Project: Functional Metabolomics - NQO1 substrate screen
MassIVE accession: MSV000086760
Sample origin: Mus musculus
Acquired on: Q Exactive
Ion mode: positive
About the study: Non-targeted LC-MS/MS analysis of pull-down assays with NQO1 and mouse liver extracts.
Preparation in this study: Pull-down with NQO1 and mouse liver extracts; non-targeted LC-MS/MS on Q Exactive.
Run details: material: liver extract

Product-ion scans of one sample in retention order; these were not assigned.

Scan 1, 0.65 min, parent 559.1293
- 261.0883 | 17
- 283.0702 | 100
- 285.0664 | 11
- 299.0442 | 95

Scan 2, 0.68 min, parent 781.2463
- 136.0621 | 12
- 239.1061 | 100
- 240.1096 | 11
- 261.0883 | 32
- 283.0701 | 27
- 348.0710 | 6

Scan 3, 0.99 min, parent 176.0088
- 97.9947 | 9
- 107.0001 | 69
- 116.0054 | 100
- 125.0106 | 6
- 137.0018 | 10
- 146.0071 | 12

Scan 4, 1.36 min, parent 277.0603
- 61.9594 | 3
- 84.0446 | 5
- 85.0286 | 11
- 93.8754 | 4
- 100.0884 | 4
- 130.0498 | 6
- 163.9773 | 10
- 277.0619 | 100

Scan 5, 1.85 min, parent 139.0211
- 56.9653 | 83
- 61.0401 | 6
- 79.0215 | 100
- 86.0037 | 7
- 97.9907 | 7
- 107.0000 | 28
- 116.0054 | 36

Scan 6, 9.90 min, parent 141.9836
- 55.0550 | 5
- 56.9654 | 16
- 59.9309 | 13
- 60.0451 | 7
- 67.9935 | 5
- 68.9911 | 7
- 74.9759 | 8
- 76.9986 | 60
- 77.9965 | 49
- 79.0217 | 19
- 80.0028 | 5
- 86.0038 | 70
- 87.0017 | 52
- 89.0085 | 26
- 95.0089 | 16
- 96.0068 | 15
- 98.0137 | 49
- 100.0146 | 12
- 100.9568 | 25
- 101.0033 | 73
- 107.0186 | 9
- 109.0199 | 7
- 110.0178 | 11
- 111.1195 | 5
- 118.9677 | 100
- 132.8328 | 6
- 139.0935 | 4
- 141.9834 | 10

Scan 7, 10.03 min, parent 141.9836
- 56.9654 | 15
- 59.9307 | 14
- 67.9936 | 5
- 76.9985 | 53
- 77.9964 | 37
- 79.0214 | 15
- 80.0817 | 5
- 81.0175 | 4
- 86.0038 | 88
- 87.0016 | 65
- 89.0082 | 39
- 95.0088 | 19
- 96.0068 | 15
- 98.0136 | 63
- 100.0143 | 11
- 100.9569 | 26
- 101.0034 | 54
- 107.0186 | 15
- 109.0197 | 11
- 110.0176 | 8
- 118.9676 | 100
- 141.9841 | 8

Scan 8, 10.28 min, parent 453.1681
- 51.9056 | 5
- 74.9572 | 6
- 134.9086 | 7
- 140.0687 | 15
- 210.1876 | 7
- 274.8646 | 7
- 317.0080 | 11
- 363.6967 | 7
- 396.4279 | 7
- 422.7010 | 7
- 453.1676 | 100

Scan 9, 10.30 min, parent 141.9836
- 56.9654 | 8
- 59.9308 | 7
- 76.9986 | 32
- 77.9965 | 15
- 79.0217 | 7
- 81.0172 | 4
- 86.0038 | 49
- 87.0017 | 39
- 89.0084 | 21
- 95.0091 | 11
- 98.0135 | 37
- 100.0142 | 8
- 100.9570 | 20
- 101.0034 | 62
- 109.0196 | 7
- 110.0176 | 11
- 118.9675 | 100
- 128.9628 | 4
- 141.9839 | 6

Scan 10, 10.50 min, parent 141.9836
- 56.9654 | 7
- 59.9307 | 8
- 76.9986 | 24
- 77.9965 | 14
- 79.0214 | 4
- 86.0038 | 46
- 87.0016 | 32
- 87.0061 | 4
- 89.0080 | 11
- 95.0089 | 8
- 96.0068 | 5
- 98.0136 | 25
- 100.0144 | 4
- 100.9571 | 27
- 101.0033 | 36
- 109.0197 | 8
- 118.9676 | 100
- 141.9835 | 11

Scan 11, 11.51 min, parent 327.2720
- 69.0703 | 5
- 77.0057 | 41
- 95.0160 | 100
- 97.1012 | 5
- 118.0321 | 12
- 309.2619 | 5
- 327.2720 | 47

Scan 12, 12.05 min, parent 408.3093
- 81.0188 | 96
- 94.0265 | 37
- 108.0423 | 9
- 122.0578 | 7
- 136.0738 | 10
- 150.0893 | 13
- 164.1051 | 16
- 178.1205 | 13
- 192.1359 | 11
- 206.1517 | 14
- 220.1677 | 5
- 221.1753 | 28
- 236.1626 | 11
- 248.1627 | 7
- 250.1782 | 100
- 266.1732 | 30

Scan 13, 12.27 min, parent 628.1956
- 73.0472 | 59
- 91.0576 | 43
- 91.8875 | 11
- 114.0737 | 8
- 149.0455 | 9
- 156.0433 | 6
- 167.0556 | 13
- 223.0640 | 58
- 225.0431 | 25
- 227.0220 | 6
- 246.3047 | 5
- 268.9776 | 8
- 281.0508 | 12
- 285.0103 | 52
- 299.0619 | 39
- 351.9300 | 5
- 355.0706 | 100
- 359.0295 | 14
- 371.1027 | 27

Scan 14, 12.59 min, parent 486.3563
- 54.0396 | 5
- 85.0591 | 5
- 151.9204 | 5
- 195.0662 | 11
- 262.1060 | 5
- 283.0708 | 26
- 330.9011 | 5
- 374.2316 | 20
- 389.3608 | 5
- 486.3556 | 100

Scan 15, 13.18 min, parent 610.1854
- 73.0472 | 63
- 91.0576 | 70
- 114.0737 | 7
- 149.0450 | 20
- 167.0556 | 22
- 221.0849 | 34
- 225.0436 | 6
- 239.0955 | 45
- 268.9778 | 9
- 281.0511 | 11
- 285.0103 | 62
- 299.0621 | 45
- 344.9762 | 5
- 355.0706 | 100
- 373.0810 | 6
- 415.0391 | 5
- 418.9968 | 7

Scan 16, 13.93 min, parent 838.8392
- 90.9768 | 39
- 158.9644 | 49
- 226.9518 | 100
- 362.9267 | 14
- 430.9148 | 6

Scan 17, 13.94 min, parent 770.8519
- 90.9768 | 54
- 158.9644 | 53
- 226.9519 | 100
- 362.9275 | 11

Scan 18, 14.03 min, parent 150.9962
- 68.9431 | 4
- 77.9990 | 37
- 78.0137 | 10
- 87.0042 | 100
- 89.0085 | 18
- 96.0093 | 4
- 98.0137 | 40
- 100.0243 | 4
- 110.0201 | 19
- 112.9669 | 30
- 113.9638 | 71
- 118.9674 | 5
- 128.0194 | 11
- 131.9745 | 16
- 141.9835 | 7

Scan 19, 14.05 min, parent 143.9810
- 56.9654 | 14
- 61.0078 | 7
- 70.0130 | 63
- 79.0182 | 100
- 80.0161 | 8
- 82.0228 | 7
- 88.0233 | 23
- 91.0279 | 15
- 102.9544 | 6
- 120.9650 | 27

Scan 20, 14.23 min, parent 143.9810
- 56.9654 | 13
- 61.0078 | 8
- 70.0130 | 69
- 71.0108 | 5
- 79.0182 | 100
- 80.0162 | 8
- 82.0227 | 6
- 88.0233 | 19
- 91.0279 | 14

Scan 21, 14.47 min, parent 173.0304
- 90.9033 | 5
- 99.0034 | 9
- 104.0087 | 6
- 113.9638 | 6
- 122.0194 | 59
- 131.9300 | 11
- 132.0037 | 51
- 149.9406 | 10
- 150.0144 | 100
- 173.0304 | 4

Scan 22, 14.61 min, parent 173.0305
- 90.9033 | 4
- 99.0034 | 9
- 104.0087 | 6
- 113.9639 | 9
- 122.0194 | 56
- 131.9300 | 9
- 132.0038 | 54
- 149.9405 | 9
- 150.0144 | 100
